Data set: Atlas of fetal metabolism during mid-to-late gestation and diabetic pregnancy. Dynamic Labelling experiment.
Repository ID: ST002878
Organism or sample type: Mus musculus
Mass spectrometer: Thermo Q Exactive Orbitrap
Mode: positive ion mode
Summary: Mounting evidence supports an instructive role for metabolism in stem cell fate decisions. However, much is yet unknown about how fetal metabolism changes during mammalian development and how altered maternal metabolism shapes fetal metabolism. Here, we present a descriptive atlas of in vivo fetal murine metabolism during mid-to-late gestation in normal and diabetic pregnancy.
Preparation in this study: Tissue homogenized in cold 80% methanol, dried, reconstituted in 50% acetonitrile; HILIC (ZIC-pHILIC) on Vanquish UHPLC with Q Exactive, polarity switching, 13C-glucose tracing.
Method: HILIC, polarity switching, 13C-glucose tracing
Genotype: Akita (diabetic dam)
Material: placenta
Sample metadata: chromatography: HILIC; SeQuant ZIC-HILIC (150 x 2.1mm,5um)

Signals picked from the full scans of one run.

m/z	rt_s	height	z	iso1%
244.1103	336	1.4e4	-	-
163.0708	336	1.2e4	-	-
167.0689	336	1.2e4	-	-
95.0493	336	1.2e4	-	-
130.1223	336	1.2e4	-	-
187.1258	336	1.1e4	-	-
141.9987	336	1.1e4	-	-
103.0544	336	1.1e4	-	-
183.0776	336	9.6e3	-	-
114.0661	336	9.1e3	-	-
81.0173	336	9.1e3	-	-
344.1322	336	8.3e3	-	-
279.0454	336	7.4e3	-	-
127.0750	336	6.3e3	-	-
327.0063	336	6.1e3	-	-
135.1165	336	4.6e3	-	-
151.0860	336	3.9e3	-	-
205.1000	339	2.3e4	-	-
170.1169	339	1.7e4	-	-
234.9808	339	1.3e4	-	-
211.1044	339	1.3e4	-	-
212.9987	339	1.3e4	-	-
186.1483	339	9.5e3	-	-
171.1373	339	6.7e3	-	-
284.2933	339	6.4e3	-	-
258.2779	339	5.1e3	-	-
239.1379	342	8.1e4	-	-
134.0808	342	8.0e4	-	-
229.1173	342	6.4e4	-	-
161.0915	342	5.6e4	-	-
164.9942	342	4.6e4	-	-
270.9568	342	4.3e4	-	-
212.1048	342	4.0e4	-	-
144.0651	342	3.4e4	-	-
116.0641	342	3.3e4	-	-
206.1017	342	2.8e4	-	-
126.0910	342	2.7e4	-	-
247.1277	342	2.6e4	-	-
212.1027	342	2.6e4	-	-
275.1336	342	2.2e4	-	-
215.1382	342	2.2e4	-	-
234.1075	342	2.1e4	-	-
272.9536	342	1.5e4	-	-
199.1799	342	1.5e4	-	-
142.0858	342	1.4e4	-	-
212.1078	342	1.4e4	-	-
116.0611	342	1.3e4	-	-
135.0293	342	1.1e4	-	-
163.0529	342	1.1e4	-	-
409.9477	342	1.0e4	-	-
129.0655	342	9.5e3	-	-
349.9925	342	8.9e3	-	-
351.9893	342	8.9e3	-	-
177.0540	342	7.6e3	-	-
173.1166	342	7.3e3	-	-
215.0759	342	7.3e3	-	-
213.1589	342	7.0e3	-	-
420.3165	342	6.1e3	-	-
117.0656	342	5.7e3	-	-
163.0748	342	5.6e3	-	-
83.0858	342	5.4e3	-	-
166.1069	342	5.2e3	-	-
147.0218	345	8.3e4	-	-
213.0150	345	7.6e4	-	-
327.1568	345	7.1e4	-	-
95.0857	345	7.0e4	-	-
82.9452	345	3.3e4	-	-
153.0532	345	3.3e4	-	-
213.0936	345	3.0e4	-	-
112.1079	345	2.8e4	-	-
256.8195	345	2.5e4	-	-
193.0812	345	2.5e4	-	-
198.8614	345	2.3e4	-	-
138.9060	345	2.3e4	-	-
258.1324	345	2.3e4	-	-
254.8227	345	2.1e4	-	-
193.1329	345	2.0e4	-	-
245.1057	345	2.0e4	-	-
196.8643	345	1.9e4	-	-
133.0604	345	1.9e4	-	-
219.1330	345	1.5e4	-	-
96.9220	345	1.4e4	-	-
140.9030	345	1.3e4	-	-
98.0602	345	1.2e4	-	-
115.0946	345	1.2e4	-	-
262.1635	345	1.2e4	-	-
156.1014	345	1.2e4	-	-
294.0311	345	1.0e4	-	-
130.0495	345	1.0e4	-	-
188.0911	345	8.4e3	-	-
137.0957	345	8.0e3	-	-
153.0905	345	7.8e3	-	-
76.0397	345	7.5e3	-	-
245.1119	345	7.5e3	-	-
209.0679	345	7.5e3	-	-
150.0579	345	7.5e3	-	-
384.2189	345	6.9e3	-	-
232.0418	345	6.7e3	-	-
127.0864	345	6.5e3	-	-
177.0242	345	5.7e3	-	-
183.1009	345	5.5e3	-	-
139.0748	345	5.2e3	-	-
99.0443	345	5.1e3	-	-
94.0653	345	5.0e3	-	-
246.0938	349	8.2e4	1	11
269.0385	349	5.3e4	-	-
173.0203	349	3.8e4	-	-
116.0773	349	3.4e4	-	-
292.0342	349	2.6e4	-	-
98.9844	349	2.3e4	-	-
116.0568	349	2.2e4	-	-
116.0845	349	1.9e4	-	-
116.0625	349	1.6e4	-	-
116.0808	349	9.7e3	-	-
154.0260	349	8.2e3	-	-
74.0969	349	8.0e3	-	-
279.0301	349	7.7e3	-	-
127.1114	349	7.7e3	-	-
198.1119	349	5.9e3	-	-
84.0447	349	5.3e3	-	-
262.0672	349	4.7e3	-	-
160.0340	352	6.6e4	-	-
128.0702	352	3.0e4	-	-
95.0606	352	2.9e4	-	-
112.0870	352	1.6e4	-	-
106.0863	352	1.2e4	-	-
219.1735	352	1.0e4	-	-
247.0777	352	9.1e3	-	-
151.0960	352	9.1e3	-	-
222.1116	352	8.5e3	-	-
536.1627	352	6.5e3	-	-
276.1945	355	5.2e4	1	18
127.0499	355	3.7e4	-	-
135.1011	355	1.6e4	-	-
231.1693	358	8.0e4	-	-
242.1139	358	6.8e4	-	-
166.0858	358	6.4e4	-	-
90.0916	388	4.8e4	-	-
83.0607	388	3.0e4	-	-
160.0963	388	2.7e4	-	-
95.0605	392	4.3e4	-	-
112.0870	392	3.5e4	-	-
111.0553	392	2.9e4	-	-
111.0683	392	2.6e4	-	-
220.1170	392	2.3e4	-	-
183.0857	392	2.2e4	-	-
146.9799	392	1.8e4	-	-
367.1626	392	1.3e4	-	-
144.9925	392	1.1e4	-	-
93.0449	392	9.3e3	-	-
126.0912	392	7.7e3	-	-
469.0678	392	7.1e3	-	-
233.0623	395	8.2e4	-	-
156.0697	395	6.8e4	-	-
193.0941	395	6.6e4	-	-
202.0678	395	5.7e4	-	-
188.1275	395	2.8e4	-	-
291.1175	395	2.7e4	-	-
174.0391	395	2.7e4	-	-
163.0596	395	2.5e4	-	-
232.0420	395	2.5e4	-	-
241.1535	395	2.4e4	-	-
141.1130	395	1.7e4	-	-
193.1329	395	1.7e4	-	-
146.0807	395	1.5e4	-	-
405.1974	395	1.5e4	-	-
173.0802	395	1.4e4	-	-
116.1068	395	1.3e4	-	-
110.0750	395	1.2e4	-	-
123.0801	395	1.0e4	-	-
128.1068	395	7.7e3	-	-
212.0837	398	6.3e4	-	-
212.1048	398	4.4e4	-	-
144.9817	398	4.2e4	-	-
222.0963	398	3.2e4	-	-
205.0851	398	3.1e4	-	-
384.1479	398	3.0e4	-	-
130.1587	398	2.8e4	-	-
190.0492	398	2.8e4	-	-
246.1801	398	2.7e4	-	-
204.0859	398	2.6e4	-	-
190.1067	398	2.5e4	-	-
180.0861	398	2.5e4	-	-
144.0651	398	2.3e4	-	-
345.0764	398	2.3e4	-	-
138.0545	398	1.8e4	-	-
422.1039	398	1.8e4	-	-
198.0965	398	1.8e4	-	-
111.0441	398	1.4e4	-	-
366.1379	398	1.3e4	-	-
145.0491	398	1.2e4	-	-
122.0809	398	1.2e4	-	-
186.2209	398	1.1e4	-	-
158.1170	398	1.1e4	-	-
154.0858	398	1.1e4	-	-
151.0960	398	9.8e3	-	-
239.1479	398	9.4e3	-	-
222.1117	398	9.1e3	-	-
111.0804	398	8.2e3	-	-
96.0890	398	7.5e3	-	-
153.0905	398	7.0e3	-	-
291.1361	402	6.4e4	-	-
739.0933	402	5.9e4	-	-
223.0803	402	5.9e4	-	-
132.1015	402	4.6e4	-	-
87.0162	402	4.5e4	-	-
238.0912	402	4.4e4	-	-
386.0244	402	3.6e4	-	-
97.0263	402	3.4e4	-	-
229.1286	402	3.2e4	-	-
174.1119	402	2.8e4	-	-
268.1018	402	2.4e4	-	-
112.1160	402	2.4e4	-	-
199.1798	402	2.4e4	-	-
220.0807	402	2.3e4	-	-
97.0288	402	2.3e4	-	-
279.0465	402	2.1e4	-	-
313.1741	402	2.1e4	-	-
400.2425	402	2.0e4	-	-
274.1862	402	1.9e4	-	-
353.2053	402	1.6e4	-	-
118.0649	402	1.5e4	-	-
113.1090	402	1.5e4	-	-
107.0703	402	1.5e4	-	-
199.1686	402	1.5e4	-	-
280.2624	402	1.4e4	-	-
228.1949	402	1.3e4	-	-
448.0277	402	1.2e4	-	-
146.1647	402	1.2e4	-	-
117.0657	402	1.2e4	-	-
279.1580	402	1.1e4	-	-
187.1258	402	1.0e4	-	-
283.1644	402	9.6e3	-	-
171.1373	402	9.5e3	-	-
170.1170	402	8.5e3	-	-
116.0342	405	5.1e4	-	-
177.0240	405	3.4e4	-	-
378.1137	405	3.1e4	-	-
112.1152	405	2.8e4	-	-
203.0476	405	2.0e4	-	-
169.0492	405	2.0e4	-	-
260.1708	405	1.6e4	-	-
187.0595	405	1.6e4	-	-
122.0962	405	1.2e4	-	-
125.0706	405	1.1e4	-	-
127.0386	405	1.0e4	-	-
113.0596	405	8.9e3	-	-
255.0901	405	8.8e3	-	-
290.2675	405	8.0e3	-	-
123.0438	405	7.9e3	-	-
196.0798	405	7.8e3	-	-
261.1432	408	6.7e4	-	-
147.0682	408	6.0e4	-	-
152.0504	408	2.8e4	-	-
112.0392	408	2.7e4	-	-
358.1624	408	2.7e4	-	-
345.1249	408	2.2e4	-	-
143.0391	408	1.3e4	-	-
124.0390	408	9.4e3	-	-
686.0947	411	7.8e4	1	25
114.0548	411	7.7e4	-	-
370.0690	411	6.9e4	-	-
542.0654	411	6.6e4	-	-
219.0966	411	5.4e4	-	-
364.0622	411	5.3e4	-	-
524.0552	411	4.5e4	-	-
73.7897	411	4.3e4	-	-
197.0438	411	3.7e4	-	-
428.0349	411	2.9e4	-	-
252.1431	411	2.8e4	-	-
323.1434	411	1.8e4	-	-
147.0957	411	1.5e4	-	-
195.0871	411	1.3e4	-	-
164.0911	411	1.3e4	-	-
366.2085	411	7.3e3	-	-
127.0499	411	6.2e3	-	-
332.0369	414	5.9e4	-	-
174.0867	414	3.7e4	-	-
401.2124	414	3.6e4	-	-
247.1388	414	3.4e4	-	-
219.1330	414	2.9e4	-	-
168.0682	414	1.8e4	-	-
80.0498	414	1.3e4	-	-
152.0468	414	1.2e4	-	-
112.0228	417	3.9e4	-	-
178.1219	417	2.9e4	-	-
86.0953	420	5.3e4	-	-
283.1087	423	7.2e4	-	-
361.0857	423	7.0e4	-	-
85.0480	423	6.6e4	-	-
473.1168	423	6.5e4	-	-
469.1957	423	5.3e4	-	-
85.0287	423	3.1e4	-	-
445.1608	423	2.9e4	-	-
449.1249	426	8.4e4	-	-
86.0958	426	7.9e4	-	-
71.0726	426	6.2e4	-	-
367.1485	426	3.9e4	-	-
71.0716	426	3.3e4	-	-
124.9942	426	2.6e4	-	-
940.9812	429	6.8e4	-	-
491.1772	429	5.0e4	-	-
249.1069	429	4.5e4	-	-
497.1381	432	5.8e4	-	-
471.1031	432	2.7e4	-	-
274.0582	436	5.7e4	-	-
219.0967	436	4.9e4	-	-
173.0915	439	7.6e4	-	-
330.1377	439	7.5e4	-	-
295.1012	439	6.6e4	-	-
217.1287	439	6.2e4	-	-
463.1631	439	5.1e4	-	-
435.1414	439	4.7e4	-	-
245.1121	439	4.1e4	-	-
331.1097	439	2.3e4	-	-
74.0241	442	8.2e4	-	-
203.0476	442	6.2e4	-	-
98.9842	442	4.7e4	-	-
288.1043	442	4.2e4	-	-
351.0670	442	3.6e4	-	-
204.1332	442	3.3e4	-	-
274.0672	442	2.4e4	-	-
266.1223	442	2.3e4	-	-
156.0263	442	2.2e4	-	-
98.0602	442	2.2e4	-	-
149.0571	442	2.1e4	-	-
146.0807	442	1.9e4	-	-
127.0863	442	1.8e4	-	-
128.0704	442	1.7e4	-	-
89.0429	442	1.4e4	-	-
84.0810	442	8.1e3	-	-
443.0909	445	8.3e4	-	-
88.0759	445	7.9e4	-	-
184.0579	445	6.5e4	-	-
375.0888	445	6.3e4	-	-
412.1112	445	4.8e4	-	-
467.1347	445	4.6e4	-	-
227.1130	445	4.4e4	-	-
397.0698	445	3.9e4	-	-
214.0057	445	3.2e4	-	-
403.0834	445	2.8e4	-	-
220.0183	445	2.6e4	-	-
518.1586	445	2.3e4	-	-
345.1038	445	2.2e4	-	-
399.1275	445	2.1e4	-	-
212.0804	445	2.1e4	-	-
271.1024	445	2.1e4	-	-
166.0624	445	1.5e4	-	-
339.3434	445	1.1e4	-	-
421.1091	448	7.1e4	-	-
184.0456	448	3.4e4	-	-
178.1222	448	3.0e4	-	-
147.0890	448	1.9e4	-	-
128.0816	448	1.7e4	-	-
285.1181	448	1.7e4	-	-
465.0730	448	1.3e4	-	-
156.0417	448	1.2e4	-	-
112.9998	451	8.1e4	-	-
297.0334	451	6.7e4	-	-
340.0278	451	5.6e4	-	-
384.1131	451	5.5e4	-	-
86.0968	451	5.4e4	-	-
141.1130	451	2.3e4	-	-
264.0464	451	2.0e4	-	-
790.8002	451	1.9e4	-	-
252.0476	451	1.9e4	-	-
263.0485	451	1.9e4	-	-
362.0096	451	1.4e4	-	-
157.0797	451	1.4e4	-	-
423.1807	451	1.3e4	-	-
152.0466	451	1.3e4	-	-
446.1657	451	1.3e4	-	-
495.1179	451	9.4e3	-	-
76.0397	454	7.6e4	-	-
214.0134	454	6.0e4	-	-
100.0217	454	5.6e4	-	-
284.0311	454	5.2e4	-	-
427.1042	454	3.9e4	-	-
541.1856	454	3.7e4	-	-
168.9629	454	2.7e4	-	-
790.6448	454	2.0e4	-	-
112.1078	454	1.7e4	-	-
169.0854	454	1.1e4	-	-
358.1045	454	9.0e3	-	-
213.1591	454	8.4e3	-	-
96.0890	454	7.5e3	-	-
433.3292	454	6.9e3	-	-
199.9902	457	6.4e4	-	-
335.0623	457	5.5e4	-	-
383.0548	457	4.3e4	-	-
203.0474	457	4.0e4	-	-
374.0941	457	3.9e4	-	-
106.0863	457	3.7e4	-	-
184.0889	457	3.7e4	-	-
405.0367	457	3.1e4	-	-
184.0531	457	2.7e4	-	-
333.0267	457	2.4e4	-	-
184.0940	457	2.2e4	-	-
856.5333	457	1.9e4	-	-
186.1230	457	1.8e4	-	-
